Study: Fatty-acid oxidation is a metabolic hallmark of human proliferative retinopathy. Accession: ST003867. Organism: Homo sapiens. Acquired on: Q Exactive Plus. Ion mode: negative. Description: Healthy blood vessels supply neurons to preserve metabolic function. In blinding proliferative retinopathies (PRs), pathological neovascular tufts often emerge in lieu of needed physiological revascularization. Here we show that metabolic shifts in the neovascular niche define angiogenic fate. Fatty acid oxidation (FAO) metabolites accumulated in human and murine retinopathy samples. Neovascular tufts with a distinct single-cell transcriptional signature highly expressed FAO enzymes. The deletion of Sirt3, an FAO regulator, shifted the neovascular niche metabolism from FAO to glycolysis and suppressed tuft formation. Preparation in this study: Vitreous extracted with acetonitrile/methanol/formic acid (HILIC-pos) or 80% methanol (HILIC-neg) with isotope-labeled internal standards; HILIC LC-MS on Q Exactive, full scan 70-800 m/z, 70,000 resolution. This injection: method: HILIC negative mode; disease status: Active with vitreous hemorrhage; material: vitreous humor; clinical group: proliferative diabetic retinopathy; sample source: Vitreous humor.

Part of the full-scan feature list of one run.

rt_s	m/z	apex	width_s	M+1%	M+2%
20	112.015	2.5e5	1	-	-
21	99.020	5.0e5	2	-	-
21	101.036	1.6e5	2	-	-
21	84.020	1.4e5	2	-	-
21	109.996	3.6e5	1	-	-
21	115.997	1.3e5	5	-	-
21	89.024	7.6e5	1	-	-
21	121.030	1.3e5	10	-	-
21	119.017	9.9e5	5	7	-
21	78.967	1.4e5	2	-	-
21	288.076	1.4e5	6	-	-
22	274.060	3.4e5	10	-	-
22	194.940	1.8e5	11	-	-
22	242.052	1.3e5	7	-	-
22	170.971	1.6e5	10	-	-
22	190.999	1.8e5	42	-	-
22	175.050	1.8e5	2	-	-
22	148.989	2.6e5	42	-	-
22	141.001	2.1e5	7	-	-
22	176.976	1.9e5	41	-	-
22	96.009	1.8e5	11	-	-
23	176.984	6.9e5	45	-	-
23	155.002	3.7e5	5	-	-
23	134.973	1.8e5	7	-	-
23	91.985	1.5e5	11	-	-
23	114.936	1.4e5	3	-	-
23	78.967	1.3e5	2	-	-
23	127.001	4.0e5	5	-	-
23	198.966	2.7e5	41	-	-
24	163.113	2.3e5	43	15	-
24	116.929	1.5e5	15	-	-
24	86.000	5.7e5	6	-	-
25	96.977	1.4e5	18	-	-
25	175.051	2.3e5	9	-	-
25	78.967	1.4e5	2	-	-
25	289.073	1.3e5	20	-	-
25	119.017	8.7e5	1	-	-
25	100.934	8.6e5	2	-	-
25	214.082	5.1e5	45	-	-
25	212.092	2.2e5	36	-	-
25	233.155	1.7e5	10	-	-
26	89.024	1.3e6	5	-	-
26	212.089	4.4e5	41	-	-
26	175.035	2.1e5	6	-	-
26	175.051	2.3e5	7	-	-
27	127.001	4.5e5	17	-	-
27	110.993	3.2e5	11	-	-
27	175.035	2.2e5	2	-	-
27	100.934	9.2e5	2	-	-
27	142.020	5.7e5	31	-	-
28	89.024	1.3e6	4	-	-
28	115.921	1.5e5	16	-	-
28	141.001	1.9e5	9	-	-
29	397.136	1.3e5	7	-	-
29	215.005	2.4e5	48	-	-
30	247.940	1.3e5	2	-	-
31	89.024	1.4e6	1	-	-
32	89.024	1.3e6	1	-	-
32	110.000	1.5e5	7	-	-
32	100.934	8.8e5	2	-	-
32	113.022	7.2e5	13	-	-
32	276.943	1.3e5	21	-	-
32	78.967	1.3e5	6	-	-
32	208.935	2.1e5	37	-	-
32	134.973	1.8e5	33	-	-
34	100.934	9.0e5	2	-	-
34	175.037	2.0e5	3	-	-
34	199.171	1.7e5	10	-	-
35	253.021	1.1e6	58	-	-
35	175.052	2.4e5	2	-	-
35	173.958	9.8e5	62	-	-
35	130.087	1.5e5	26	-	-
36	130.944	3.8e5	18	-	-
36	196.994	2.5e5	52	-	-
36	177.040	1.2e6	17	-	-
36	175.051	2.3e5	15	-	-
36	89.024	1.2e6	2	-	-
37	299.063	6.6e5	48	11	-
37	113.022	6.2e5	4	-	-
38	100.934	8.8e5	7	-	-
38	110.993	3.3e5	3	-	-
38	188.977	2.0e5	51	-	-
38	257.070	1.5e5	25	-	-
39	115.921	1.5e5	11	-	-
39	78.967	1.3e5	4	-	-
39	141.001	1.8e5	6	-	-
39	105.989	1.7e5	10	-	-
40	89.024	1.5e6	2	-	-
40	204.971	1.2e5	3	-	-
40	89.024	1.2e6	2	-	-
42	110.993	3.0e5	2	-	-
42	233.924	1.6e5	36	-	-
43	89.024	1.4e6	4	-	-
43	202.986	2.8e5	50	-	-
43	260.956	2.7e5	40	-	-
43	175.051	2.5e5	5	-	-
43	212.061	3.4e5	3	-	-
44	127.001	4.3e5	6	-	-
44	175.037	2.6e5	5	-	-
44	286.046	1.5e5	4	-	-
